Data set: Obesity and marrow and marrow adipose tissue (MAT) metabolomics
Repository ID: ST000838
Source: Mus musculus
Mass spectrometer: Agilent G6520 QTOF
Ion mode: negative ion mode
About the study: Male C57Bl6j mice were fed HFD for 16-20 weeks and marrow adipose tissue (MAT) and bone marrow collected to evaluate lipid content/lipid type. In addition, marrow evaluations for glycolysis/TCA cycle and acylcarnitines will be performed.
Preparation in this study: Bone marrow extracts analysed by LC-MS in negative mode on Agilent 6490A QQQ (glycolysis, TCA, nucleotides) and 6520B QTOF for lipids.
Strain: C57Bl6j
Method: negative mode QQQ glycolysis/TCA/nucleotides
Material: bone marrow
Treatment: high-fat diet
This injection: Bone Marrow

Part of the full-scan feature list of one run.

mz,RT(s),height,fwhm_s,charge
237.186,183,1.4e3,11,-
109.041,183,1.3e3,30,-
403.204,183,1.3e3,9,-
481.263,184,4.1e3,11,-
575.301,184,3.4e3,12,-
576.321,184,1.9e3,13,-
187.009,184,1.4e3,9,-
237.079,185,2.0e3,11,-
399.237,185,1.8e3,4,-
723.511,185,1.4e3,15,-
571.272,186,6.2e3,14,1
195.811,186,1.2e3,18,-
573.286,187,2.9e3,15,-
630.388,187,2.4e3,16,-
277.054,187,2.2e3,68,-
315.251,187,1.7e3,5,-
260.074,187,1.5e3,9,-
330.246,187,1.3e3,11,-
241.076,188,4.9e3,12,-
217.036,188,3.8e3,43,-
172.995,188,3.3e3,11,-
235.170,188,1.9e3,13,-
458.302,188,1.9e3,12,-
313.227,188,1.8e3,9,-
188.025,188,1.6e3,14,-
339.250,189,4.0e3,14,-
211.170,189,1.7e3,13,-
353.200,190,2.6e3,13,-
399.232,190,1.7e3,9,-
274.055,190,1.3e3,19,-
166.030,191,5.6e3,39,-
371.200,191,4.0e3,30,-
239.166,191,3.4e3,23,-
315.201,191,2.9e3,4,-
128.068,191,2.4e3,12,-
434.306,191,1.7e3,13,-
415.231,191,1.5e3,18,-
209.068,191,1.2e3,15,-
275.056,192,5.5e3,75,1
245.045,192,3.8e3,21,-
291.193,192,2.5e3,18,-
373.204,193,3.0e3,6,-
221.155,193,2.4e3,11,-
523.270,193,2.4e3,11,1
257.065,193,2.3e3,23,-
411.228,193,2.1e3,13,-
244.137,193,2.0e3,15,-
195.139,193,2.0e3,17,-
197.808,193,1.5e3,29,-
358.231,194,2.2e3,4,-
221.152,194,2.2e3,15,-
395.203,194,1.9e3,17,-
397.213,194,1.9e3,20,-
300.093,195,2.0e3,13,-
215.165,196,5.1e3,18,-
347.200,196,2.5e3,10,-
265.179,196,2.4e3,17,-
882.530,196,1.9e3,9,-
198.158,196,1.8e3,16,-
856.511,197,3.9e3,12,-
387.191,197,3.1e3,18,-
329.175,197,3.1e3,5,-
236.106,197,1.6e3,16,-
431.227,197,1.3e3,22,-
267.200,198,3.6e3,9,1
309.188,198,3.5e3,14,-
185.155,198,2.8e3,19,-
373.199,198,2.6e3,13,-
188.034,198,1.8e3,15,-
822.561,198,1.4e3,8,-
222.135,199,3.2e3,17,-
219.139,199,2.9e3,17,-
818.538,199,1.5e3,15,1
193.099,199,1.5e3,10,-
820.537,200,2.6e3,19,-
181.072,200,1.3e3,37,-
794.535,202,4.4e3,16,1
243.076,202,2.9e3,6,-
315.249,202,1.9e3,19,-
822.546,202,1.6e3,11,-
376.221,202,1.5e3,31,-
814.554,203,5.5e3,16,-
369.189,204,2.9e3,9,-
291.188,204,2.1e3,4,-
170.078,204,2.1e3,39,-
267.199,205,2.8e3,8,-
349.204,205,1.5e3,11,-
821.529,205,1.3e3,20,-
309.276,205,1.3e3,19,-
450.209,206,4.6e3,28,-
792.525,206,1.6e3,15,1
815.559,206,1.5e3,18,-
269.154,206,1.4e3,8,-
383.243,206,1.3e3,9,-
768.521,207,4.6e3,16,1
249.033,207,1.5e3,5,-
169.123,208,2.6e3,26,-
804.485,208,1.9e3,14,-
772.547,209,5.9e3,17,1
770.534,209,2.8e3,15,1
369.193,209,1.8e3,8,-
187.133,210,4.1e3,13,1
167.108,210,1.8e3,28,-
848.539,210,1.5e3,15,1
748.533,210,1.3e3,33,-
357.207,210,1.3e3,6,-
343.225,211,1.8e3,11,-
824.545,212,3.8e3,16,1
602.331,212,1.8e3,27,1
339.251,213,3.2e3,23,1
383.246,213,2.2e3,12,-
780.483,213,1.7e3,14,-
364.256,213,1.4e3,6,-
59.014,214,4.2e3,68,-
222.132,214,3.8e3,30,-
744.520,214,3.7e3,16,1
643.292,214,2.2e3,23,1
373.195,214,2.0e3,32,-
355.231,214,1.8e3,11,-
257.238,214,1.6e3,18,-
307.264,214,1.5e3,17,-
134.042,214,1.2e3,12,-
583.327,215,5.0e3,27,-
746.533,215,4.4e3,17,1
98.007,215,3.8e3,39,-
256.090,215,1.8e3,12,-
623.319,215,1.6e3,34,-
117.075,216,6.0e3,53,-
647.322,216,2.6e3,24,-
273.136,216,2.2e3,12,-
645.305,216,1.9e3,28,-
377.233,217,6.1e3,40,1
486.186,217,3.7e3,26,-
318.100,217,2.3e3,46,-
259.122,217,2.0e3,9,-
763.525,217,1.5e3,16,1
557.310,218,2.8e3,22,1
198.079,218,2.2e3,30,-
355.240,218,2.2e3,45,-
415.226,218,2.1e3,21,-
458.177,218,1.9e3,29,-
718.503,218,1.6e3,15,1
303.148,218,1.5e3,7,-
451.208,219,1.9e3,27,-
277.212,219,1.9e3,12,-
584.334,219,1.8e3,21,-
313.236,219,1.3e3,20,-
417.222,219,1.3e3,22,-
315.197,220,6.1e3,13,1
732.484,220,5.8e3,16,1
381.264,220,4.7e3,17,-
220.120,220,4.4e3,55,-
233.119,220,3.6e3,17,-
734.499,220,3.3e3,15,1
187.128,220,2.5e3,14,-
218.049,220,2.3e3,24,-
663.322,220,2.0e3,14,-
485.177,220,1.6e3,9,-
170.010,220,1.3e3,34,-
640.404,220,1.3e3,23,-
277.160,221,3.5e3,7,-
327.224,221,2.6e3,17,1
488.183,221,1.8e3,10,-
251.128,221,1.6e3,12,-
657.282,221,1.3e3,31,-
325.184,222,2.8e3,27,-
427.166,222,1.6e3,20,-
397.259,223,2.2e3,40,1
265.062,223,1.5e3,26,-
241.216,223,1.4e3,23,-
230.080,223,1.3e3,38,-
802.552,223,1.2e3,19,-
214.066,224,2.9e3,56,-
421.195,224,1.7e3,7,-
266.056,225,3.9e3,50,-
177.092,225,1.5e3,33,-
269.142,225,1.5e3,10,-
243.058,226,4.9e3,15,-
243.172,226,3.5e3,14,-
198.075,226,3.3e3,40,-
176.044,226,2.1e3,98,-
452.203,226,1.3e3,15,-
180.062,226,1.3e3,21,-
337.126,227,1.4e3,17,-
126.021,228,3.0e3,51,-
303.143,228,2.5e3,17,-
291.167,228,2.0e3,20,-
450.096,229,3.3e3,49,-
206.049,229,3.3e3,16,-
229.087,229,2.4e3,49,-
243.061,230,4.2e3,14,-
204.985,230,2.5e3,51,-
127.015,230,2.3e3,43,-
256.095,230,2.2e3,39,-
489.252,230,1.5e3,25,-
315.193,231,3.5e3,23,-
425.165,231,2.9e3,42,-
275.158,231,1.4e3,22,-
374.191,231,1.3e3,13,-
263.140,232,2.3e3,28,-
129.092,232,1.9e3,14,-
395.241,232,1.9e3,34,-
187.120,232,1.8e3,5,-
423.211,232,1.4e3,18,-
393.228,233,4.4e3,33,1
452.109,233,2.7e3,19,-
226.968,233,1.8e3,48,-
159.102,233,1.7e3,14,-
392.210,233,1.6e3,10,-
364.193,233,1.3e3,11,-
403.196,233,1.2e3,53,-
277.157,234,3.6e3,22,-
256.096,234,2.2e3,38,-
453.102,234,1.4e3,21,-
421.204,234,1.3e3,16,-
229.156,235,3.5e3,14,-
238.093,235,1.8e3,42,-
390.195,235,1.7e3,11,-
379.100,235,1.6e3,17,-
586.096,236,4.0e3,36,-
279.080,236,4.0e3,17,-
383.244,236,3.6e3,23,1
635.288,236,1.8e3,14,1
269.138,236,1.7e3,15,-
374.183,236,1.7e3,9,-
216.040,236,1.2e3,31,-
103.055,236,1.2e3,29,-
185.083,237,2.5e3,12,-
342.159,237,1.9e3,15,-
170.076,237,1.5e3,34,-
249.145,237,1.4e3,25,-
487.255,237,1.3e3,17,-
187.123,238,1.5e3,6,-
406.204,238,1.5e3,46,-
420.114,238,1.3e3,30,-
201.117,238,1.3e3,11,-
418.115,239,2.7e3,43,-
485.308,239,2.2e3,51,-
188.023,239,1.8e3,45,-
286.042,239,1.6e3,28,-
419.217,240,1.6e3,8,-
87.009,240,1.4e3,22,-
419.222,241,1.8e3,21,-
345.148,241,1.6e3,10,-
445.223,241,1.4e3,29,-
217.031,242,3.8e3,47,-
150.041,242,2.6e3,38,-
199.097,242,1.4e3,16,-
174.046,243,1.9e3,63,-
486.129,243,1.7e3,17,-
317.134,243,1.6e3,24,-
249.141,243,1.5e3,8,-
541.077,243,1.2e3,27,-
227.139,244,4.3e3,20,-
318.086,244,3.0e3,12,-
172.959,244,1.9e3,89,-
217.107,244,1.5e3,27,-
291.156,245,2.1e3,10,-
367.211,245,1.4e3,36,-
243.069,246,2.3e3,9,-
424.157,246,1.4e3,8,-
379.095,247,1.5e3,13,-
233.111,247,1.3e3,16,-
239.079,248,4.2e3,84,-
215.141,248,1.7e3,6,-
255.050,248,1.6e3,35,-
365.205,248,1.5e3,8,-
326.207,248,1.5e3,27,-
331.256,248,1.3e3,14,-
392.181,249,5.1e3,6,-
423.100,249,2.2e3,19,-
407.212,249,2.1e3,28,-
540.339,249,1.3e3,19,-
426.153,249,1.3e3,15,-
319.097,249,1.2e3,16,-
242.175,250,4.4e3,11,-
405.207,250,2.9e3,37,-
187.108,250,1.7e3,13,-
295.076,250,1.5e3,17,-
318.087,251,3.3e3,17,-
390.180,251,3.1e3,15,-
243.172,251,2.4e3,20,-
327.226,251,2.0e3,21,-
320.072,251,1.2e3,24,-
371.238,252,2.7e3,22,-
694.416,252,2.2e3,24,-
261.127,252,1.6e3,9,-
585.346,252,1.4e3,14,-
397.254,253,1.9e3,22,-
137.036,253,1.4e3,22,-
375.205,253,1.3e3,25,-
192.038,253,1.3e3,8,-
223.078,254,3.5e3,26,-
243.078,254,2.5e3,10,-
461.220,254,1.8e3,8,-
94.925,254,1.7e3,36,-
377.088,255,3.0e3,61,-
277.152,255,2.0e3,19,-
208.941,255,1.3e3,11,-
171.007,256,4.5e3,70,-
392.151,257,4.1e3,10,-
229.154,257,2.4e3,8,-
245.110,257,1.7e3,5,-
108.902,257,1.5e3,48,-
247.108,257,1.5e3,17,-
213.126,257,1.4e3,18,-
465.193,257,1.2e3,5,-
409.219,257,1.2e3,17,-
197.030,258,1.3e3,26,-
213.123,258,1.2e3,9,-
192.990,259,2.6e3,22,-
437.078,259,2.0e3,42,-
473.262,259,1.7e3,14,-
169.002,260,1.8e3,19,-
407.208,260,1.7e3,24,-
600.340,260,1.6e3,17,-
265.123,260,1.6e3,7,-
173.009,261,3.3e3,51,-
502.246,261,1.5e3,13,-
357.216,261,1.2e3,27,-
350.032,261,1.2e3,33,-
241.117,262,2.6e3,12,-
274.176,262,1.5e3,24,-
275.107,262,1.3e3,15,-
427.248,262,1.2e3,19,-
758.925,262,1.2e3,12,-
423.111,263,1.5e3,11,-
92.928,266,2.3e3,37,-
223.977,266,1.2e3,10,-
229.155,267,1.7e3,5,-
447.197,268,3.4e3,11,-
486.136,268,1.5e3,21,-
256.092,270,1.3e3,14,-
196.029,271,4.7e3,12,-
201.127,271,2.6e3,26,-
524.180,271,2.4e3,13,-
208.938,271,2.0e3,29,-
582.141,271,1.9e3,13,-
197.809,271,1.5e3,32,-
428.183,272,1.3e3,17,-
343.008,272,1.3e3,16,-
258.922,272,1.2e3,18,-
221.093,273,2.2e3,30,-
265.123,273,1.7e3,14,-
393.218,274,1.3e3,9,-
877.449,274,1.3e3,10,2
178.019,275,5.1e3,15,-
341.010,275,2.7e3,17,-
306.060,275,1.6e3,12,-
247.043,276,6.3e3,72,1
300.041,276,2.1e3,18,-
187.109,277,3.0e3,27,-
231.134,277,2.2e3,25,-
417.170,277,2.2e3,10,-
251.105,278,1.2e3,13,-
238.027,279,1.9e3,12,-
229.155,279,1.7e3,15,-
115.069,280,2.3e3,14,-
112.052,281,4.8e3,115,-
414.071,281,3.2e3,8,-
263.083,281,1.5e3,15,-
139.985,281,1.2e3,25,-
183.964,282,3.6e3,11,-
285.112,282,1.5e3,20,-
163.040,282,1.2e3,17,-
381.112,283,6.0e3,11,1
328.967,283,1.7e3,8,-
197.942,283,1.3e3,11,-
433.976,284,1.8e3,9,-
353.118,284,1.7e3,11,-
565.000,285,1.4e3,9,-
558.991,286,3.2e3,11,-
410.131,286,2.8e3,14,1
395.103,286,1.8e3,43,-
235.041,288,1.4e3,12,-
602.154,289,2.4e3,18,1
539.007,291,2.3e3,21,1
789.037,292,1.4e3,18,1
787.040,293,3.2e3,18,-
115.072,293,2.1e3,17,-
912.057,293,1.4e3,17,1
375.041,294,1.5e3,17,-
1061.626,295,2.2e3,12,1
376.036,296,1.8e3,18,-
1198.133,297,1.5e3,17,-
999.116,297,1.5e3,15,1
1062.124,297,1.3e3,14,2
1124.134,298,3.3e3,14,1
1186.641,298,3.2e3,13,1
1187.143,298,2.3e3,12,2
1124.632,298,2.1e3,12,2
503.050,298,1.6e3,21,-
502.054,299,2.5e3,21,-
1197.633,299,2.3e3,15,-
878.093,299,1.6e3,17,1
1021.098,300,2.0e3,19,1
1198.632,302,2.5e3,14,2
1135.123,302,1.5e3,16,-
79.958,303,4.1e3,85,-
963.415,303,2.2e3,21,1
